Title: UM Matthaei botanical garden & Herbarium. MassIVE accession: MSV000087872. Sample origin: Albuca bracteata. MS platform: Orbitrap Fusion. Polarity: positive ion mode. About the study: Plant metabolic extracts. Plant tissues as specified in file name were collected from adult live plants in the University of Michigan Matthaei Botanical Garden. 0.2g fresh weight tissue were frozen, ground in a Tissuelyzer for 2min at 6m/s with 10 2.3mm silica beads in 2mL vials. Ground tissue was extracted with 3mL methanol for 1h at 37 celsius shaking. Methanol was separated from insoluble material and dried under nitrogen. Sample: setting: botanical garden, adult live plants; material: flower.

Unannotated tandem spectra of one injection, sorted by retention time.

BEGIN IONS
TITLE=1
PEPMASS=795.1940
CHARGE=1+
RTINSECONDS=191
331.1000 13
337.4190 12
423.0587 7
469.0741 22
487.0840 35
492.8618 6
667.5529 7
675.1551 15
777.1866 15
795.1911 100
END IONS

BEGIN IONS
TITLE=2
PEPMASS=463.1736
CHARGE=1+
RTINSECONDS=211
205.0467 26
244.0615 8
262.0738 38
266.0778 19
304.0836 15
333.1110 100
337.3857 14
337.4201 14
349.0684 8
445.1641 32
END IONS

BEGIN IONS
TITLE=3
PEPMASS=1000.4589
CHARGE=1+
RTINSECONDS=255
151.0388 27
169.0494 5
295.0819 5
310.2383 6
313.0919 5
328.2492 6
346.2585 16
364.2685 100
526.3213 22
1000.4544 28
END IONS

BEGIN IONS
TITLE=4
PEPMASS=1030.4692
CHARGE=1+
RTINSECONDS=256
181.0495 33
280.2252 3
328.2498 5
343.1017 4
346.2581 13
364.2686 100
370.3555 3
431.6647 4
526.3251 24
1030.4673 26
END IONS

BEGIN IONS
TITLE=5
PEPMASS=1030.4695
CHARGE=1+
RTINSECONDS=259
181.0493 37
292.2265 4
325.0919 4
328.2478 5
343.1010 4
346.2580 18
364.2686 100
508.3101 4
526.3217 21
1030.4672 25
END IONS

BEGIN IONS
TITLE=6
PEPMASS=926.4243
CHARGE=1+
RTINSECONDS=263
121.0283 23
139.0389 5
265.0698 5
283.0802 6
284.2214 5
302.2321 23
320.2426 100
464.2859 3
482.2943 19
926.4187 17
END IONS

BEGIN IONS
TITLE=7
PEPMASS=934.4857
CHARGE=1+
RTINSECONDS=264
229.1068 7
247.1178 6
292.2292 4
328.2471 4
346.2581 16
364.2688 100
406.2796 3
526.3235 16
688.3798 3
934.4827 22
END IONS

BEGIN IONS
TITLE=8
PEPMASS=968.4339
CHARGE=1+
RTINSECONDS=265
121.0285 22
265.0696 11
326.2337 8
337.4084 9
344.2432 20
362.2534 100
509.8168 6
524.3065 20
548.4816 6
968.4349 27
END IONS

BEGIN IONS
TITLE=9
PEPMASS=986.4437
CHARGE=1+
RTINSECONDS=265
181.0492 48
199.0600 4
284.2216 7
302.2321 20
320.2426 100
325.0912 5
343.1017 6
464.2847 4
482.2953 20
986.4417 17
END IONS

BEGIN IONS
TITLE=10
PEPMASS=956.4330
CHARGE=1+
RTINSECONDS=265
151.0388 44
169.0495 5
284.2225 6
295.0808 6
302.2319 21
313.0904 6
320.2427 100
362.2541 3
482.2963 24
956.4305 25
END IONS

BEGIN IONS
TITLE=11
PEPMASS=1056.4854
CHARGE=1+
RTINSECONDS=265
207.0647 30
328.2479 6
346.2581 11
364.2689 100
508.3083 6
524.5448 5
526.3250 16
896.7676 7
1009.1287 9
1056.4792 32
END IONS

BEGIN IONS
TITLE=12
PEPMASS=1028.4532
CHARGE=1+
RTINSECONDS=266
181.0492 39
308.2216 3
325.0913 4
326.2318 7
343.1018 5
344.2425 21
362.2529 100
506.2959 3
524.3057 20
1028.4521 22
END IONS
